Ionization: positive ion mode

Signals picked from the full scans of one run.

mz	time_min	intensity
364.059	1.33	9.1e1
348.059	1.34	9.2e2
484.108	1.34	8.9e1
185.001	1.34	3.5e2
150.054	1.42	2.0e2
133.028	1.43	1.2e2
242.985	1.49	2.6e2
169.008	1.49	2.1e2
438.976	1.51	1.2e2
129.015	1.52	1.5e2
138.999	1.52	1.4e2
393.974	1.52	1.3e2
673.165	1.53	3.1e2
337.585	1.53	1.9e2
155.032	1.53	1.0e2
275.010	1.53	8.5e1
337.079	1.54	5.8e2
130.046	1.54	9.0e1
322.074	1.81	6.4e2
643.153	1.81	6.1e2
322.582	1.82	1.9e2
130.046	1.82	1.5e2
514.118	1.82	1.5e2
644.153	1.82	1.3e2
332.129	1.84	2.1e2
332.123	1.84	1.6e2
113.031	1.84	8.6e1
182.073	1.88	6.2e2
165.048	1.88	4.1e2
613.147	1.88	3.3e2
484.104	1.88	9.3e1
307.072	1.89	3.1e2
136.071	1.89	2.7e2
101.020	1.89	1.4e2
407.995	1.89	9.7e1
308.080	1.89	9.2e1
348.062	1.95	2.5e2
132.096	1.96	3.7e2
269.101	1.98	3.7e2
136.058	1.98	3.3e2
132.093	2.05	5.4e2
152.053	2.05	2.3e2
284.094	2.05	1.4e2
133.103	2.05	8.3e1
334.153	2.12	1.4e2
171.024	2.12	9.8e1
229.150	2.17	9.7e1
374.099	2.36	3.7e2
305.113	2.42	9.3e1
120.073	2.55	6.6e2
167.086	2.55	1.8e2
121.080	2.55	1.2e2
368.090	2.61	1.1e2
384.108	2.64	2.3e2
155.030	2.65	1.1e2
369.990	2.66	1.4e2
281.144	2.67	9.6e1
441.140	2.70	3.1e2
219.130	2.73	1.6e2
171.026	2.76	8.4e1
203.135	2.86	1.2e2
319.130	2.93	1.6e2
298.094	3.04	9.4e1
235.138	3.10	2.4e2
205.090	3.20	5.9e2
189.066	3.20	2.8e2
206.097	3.20	1.0e2
593.185	3.21	1.3e2
307.163	3.24	1.6e2
177.048	3.37	4.4e2
375.087	3.37	9.1e1
449.155	3.43	1.8e2
444.200	3.44	1.3e2
158.958	3.45	9.0e1
307.172	3.47	9.2e1
177.050	3.55	2.0e2
1161.273	3.60	1.4e2
580.131	3.61	1.3e2
563.135	3.61	1.1e2
613.126	3.61	8.6e1
581.132	3.62	4.1e3
579.120	3.62	8.3e1
325.102	3.66	1.3e2
611.146	3.70	3.7e2
581.136	3.72	1.5e3
595.145	3.79	1.1e2
1214.176	3.80	1.3e2
581.106	3.81	7.2e3
582.141	3.81	4.4e3
1161.270	3.81	3.7e2
580.129	3.81	2.8e2
1742.406	3.81	2.5e2
563.126	3.81	2.4e2
582.677	3.81	1.4e2
613.128	3.81	2.1e2
579.122	3.81	1.8e2
583.368	3.82	1.1e2
603.119	3.83	1.2e2
607.593	3.84	8.7e1
565.136	3.88	4.3e3
1145.271	3.88	1.1e2
547.134	3.89	1.4e2
233.078	3.90	1.2e2
463.167	3.92	2.0e2
458.211	3.92	2.0e2
551.126	3.92	1.5e2
209.150	3.92	1.6e2
612.151	3.93	3.0e3
610.139	3.93	1.7e2
665.070	3.93	1.3e2
633.130	3.93	1.0e2
643.139	3.94	1.4e2
664.059	3.94	1.4e2
664.052	3.95	1.1e2
757.200	3.97	1.5e2
727.196	3.97	1.0e2
565.138	3.99	2.0e3
595.150	4.00	3.9e2
483.133	4.04	1.0e2
652.787	4.04	9.4e1
245.181	4.06	1.3e2
566.141	4.07	4.7e3
547.131	4.07	4.7e2
1694.414	4.07	2.7e2
1129.275	4.08	3.3e2
567.638	4.08	1.1e2
587.124	4.08	1.5e2
1182.191	4.08	1.4e2
1151.261	4.08	8.8e1
339.063	4.09	2.4e2
567.336	4.10	1.2e2
611.148	4.10	9.7e1
449.081	4.13	3.5e3
450.099	4.13	1.5e3
448.091	4.13	1.9e2
431.088	4.13	1.8e2
492.104	4.14	2.0e2
565.133	4.17	4.9e3
625.171	4.17	1.1e2
551.121	4.19	3.6e3
550.117	4.19	1.1e2
535.132	4.19	2.7e2
573.107	4.19	8.2e1
485.102	4.24	8.2e1
463.102	4.25	3.2e3
464.113	4.25	1.1e3
445.102	4.25	3.9e2
433.104	4.29	6.4e2
1242.217	4.29	2.0e2
597.392	4.29	1.8e2
1211.272	4.29	9.9e1
1189.308	4.29	8.8e1
1783.433	4.29	8.8e1
595.112	4.30	7.8e3
596.153	4.30	5.6e3
649.070	4.30	1.8e2
648.063	4.30	2.3e2
617.132	4.30	1.7e2
535.137	4.35	2.0e2
481.216	4.35	1.1e2
579.158	4.36	2.9e2
158.959	4.36	9.0e1
327.152	4.39	1.5e2
757.179	4.40	9.2e2
401.152	4.40	1.1e2
566.145	4.40	1.1e2
492.104	4.41	9.8e1
647.142	4.41	1.5e2
626.168	4.42	4.1e3
787.189	4.42	1.2e3
463.111	4.42	2.5e2
678.071	4.42	1.6e2
679.076	4.42	1.5e2
1302.220	4.42	9.8e1
536.129	4.46	2.7e3
517.121	4.46	1.6e2
595.150	4.47	3.6e2
480.211	4.47	2.3e2
581.137	4.49	2.2e2
579.151	4.49	1.1e2
482.230	4.51	9.6e1
332.189	4.53	3.4e2
565.139	4.54	1.6e3
579.159	4.54	1.6e2
433.096	4.57	2.0e3
434.108	4.57	5.8e2
346.207	4.57	3.0e2
609.170	4.58	3.7e2
350.199	4.58	8.6e1
347.161	4.63	2.2e2
503.179	4.66	6.3e2
341.131	4.66	1.7e2
538.213	4.66	1.2e2
593.139	4.66	1.2e2
520.184	4.66	9.8e1
543.170	4.66	8.7e1
311.124	4.67	1.7e2
323.120	4.67	1.2e2
447.101	4.70	3.7e3
448.119	4.70	1.7e3
429.106	4.70	8.9e2
915.210	4.70	2.9e2
1393.263	4.70	9.7e1
327.081	4.70	9.4e1
430.116	4.71	2.5e2
469.101	4.71	1.5e2
946.134	4.71	1.1e2
947.146	4.71	1.1e2
463.108	4.73	2.0e3
669.150	4.75	9.7e2
479.111	4.77	1.1e2
158.958	4.77	9.6e1
577.145	4.80	8.8e1
801.205	4.85	2.2e3
975.231	4.85	5.8e2
1007.174	4.85	8.4e1
478.120	4.86	2.0e3
741.184	4.86	1.6e3
459.117	4.86	6.5e2
460.126	4.86	1.7e2
742.185	4.87	6.1e2
969.248	4.87	1.3e2
493.120	4.88	1.1e3
331.071	4.88	1.0e3
771.191	4.89	7.4e3
565.140	4.89	7.0e2
825.112	4.89	8.6e1
824.104	4.90	9.0e1
360.219	4.91	3.3e2
364.214	4.91	9.3e1
655.174	4.92	2.3e2
301.064	4.93	1.4e2
463.112	4.94	1.3e2
515.143	4.96	1.7e2
595.151	5.01	5.0e2
671.170	5.01	1.0e2
360.221	5.04	1.7e2
509.122	5.09	1.4e2
577.140	5.10	4.3e2
347.069	5.10	1.7e2
509.113	5.10	1.5e2
447.171	5.12	3.3e2
307.096	5.12	1.3e2
741.185	5.13	2.8e2
742.181	5.13	1.2e2
569.176	5.14	1.2e2
771.197	5.17	3.0e2
639.176	5.18	2.1e2
433.107	5.21	9.9e1
357.126	5.23	9.2e1
876.212	5.25	1.3e2
1038.153	5.29	1.3e2
492.112	5.29	1.1e2
493.104	5.30	4.3e3
494.116	5.30	1.9e3
985.237	5.30	1.4e3
495.129	5.30	5.6e2
331.073	5.30	1.3e2
955.225	5.32	1.7e2
463.110	5.34	1.1e3
464.112	5.34	2.9e2
659.183	5.47	1.0e2
711.174	5.48	1.5e2
741.184	5.51	6.1e2
493.121	5.52	4.4e2
719.200	5.54	8.5e2
720.199	5.54	3.6e2
515.143	5.54	2.8e2
831.156	5.54	8.4e1
689.191	5.55	8.5e2
754.245	5.55	1.4e2
759.189	5.56	1.3e2
659.181	5.64	2.1e2
771.219	5.67	9.7e1
771.233	5.69	9.1e1
689.190	5.72	8.4e2
579.116	5.73	1.7e3
775.188	5.89	4.6e2
139.035	5.90	1.3e2
237.951	5.90	1.1e2
745.182	5.99	1.9e2
775.189	6.05	5.4e2
776.191	6.08	2.2e2
689.194	6.15	9.2e1
158.959	6.21	1.2e2
481.304	6.32	1.0e2
331.072	7.05	3.0e2
527.140	7.10	8.8e1
275.195	7.14	2.2e2
351.208	7.14	2.0e2
293.205	7.14	1.3e2
364.125	7.14	1.0e2
353.222	7.56	2.6e2
195.132	7.56	1.0e2
295.219	7.57	1.5e2
549.294	7.91	9.4e1
158.958	7.99	1.6e2
387.166	9.07	1.4e3
388.175	9.07	4.2e2
404.198	9.07	2.4e2
466.209	9.07	1.7e2
409.153	9.07	5.1e2
795.316	9.07	2.3e2
267.118	9.07	1.0e2
418.214	9.08	2.5e2
105.067	9.08	1.9e2
790.359	9.08	1.4e2
121.062	9.08	1.3e2
389.180	9.09	1.0e2
486.083	9.09	8.3e1
432.229	9.13	2.1e2
158.960	9.87	1.1e2
158.957	9.94	1.3e2
415.203	10.06	8.8e1
158.958	10.23	1.2e2
659.350	10.29	1.1e2
699.339	10.30	2.7e2
694.382	10.31	1.1e2
730.272	10.31	9.9e1
353.261	10.32	2.6e2
497.300	10.33	8.5e1
476.267	10.42	2.3e2
518.311	10.47	8.2e2
520.270	10.47	1.8e2
520.263	10.49	1.7e2
730.271	10.56	8.4e1
694.385	10.57	9.9e1
353.261	10.58	1.9e2
476.267	10.67	2.8e2
353.262	10.67	1.1e2
518.312	10.71	5.8e2
277.211	10.97	2.0e2
527.227	11.09	1.8e2
505.248	11.09	1.2e2
333.234	11.10	5.1e2
487.237	11.10	9.5e1
478.280	11.21	8.3e2
337.265	11.22	8.8e1
520.322	11.26	2.6e3
579.269	11.27	2.2e2
542.312	11.27	1.6e2
353.260	11.34	1.8e2
522.274	11.35	3.5e2
537.292	11.35	1.6e2
487.234	11.44	2.0e2
469.223	11.45	1.1e2
333.233	11.45	1.1e2
478.279	11.47	1.1e3
529.238	11.47	1.0e2
507.263	11.48	8.3e1
335.250	11.48	3.0e2
336.258	11.50	8.6e1
542.306	11.51	1.5e2
336.253	11.51	9.0e1
520.322	11.53	2.4e3
579.264	11.56	8.8e1
353.261	11.59	2.6e2
537.293	11.60	3.1e2
337.268	11.69	9.9e1
522.273	11.75	1.1e2
335.251	11.91	1.0e2
528.394	12.00	1.3e2
484.375	12.02	2.0e2
489.329	12.02	2.1e2
313.227	12.03	2.9e2
489.322	12.03	2.2e2
445.303	12.04	4.3e2
440.347	12.04	2.2e2
291.247	12.05	1.0e2
401.276	12.06	7.2e2
379.299	12.06	2.2e2
396.323	12.06	1.5e2
423.322	12.06	1.4e2
357.251	12.07	6.1e2
335.268	12.07	3.1e2
366.310	12.07	1.1e2
380.317	12.07	9.7e1
415.293	12.09	1.2e2
454.282	12.13	3.4e2
371.269	12.14	1.2e2
277.173	12.16	9.4e1
496.324	12.19	1.1e3
498.342	12.19	8.5e1
522.341	12.25	6.5e2
522.341	12.54	4.5e2
429.307	12.79	1.3e2
337.265	12.89	2.4e2
531.256	12.92	9.9e1
385.284	12.94	1.1e2
337.264	13.24	1.2e2
302.971	13.48	9.3e1
312.256	13.49	2.0e2
311.248	13.50	7.8e2
505.240	13.50	4.5e2
539.176	13.50	1.8e2
483.258	13.50	1.2e2
965.519	13.50	1.2e2
465.250	13.53	3.0e2
447.239	13.53	2.3e2
506.244	13.53	1.3e2
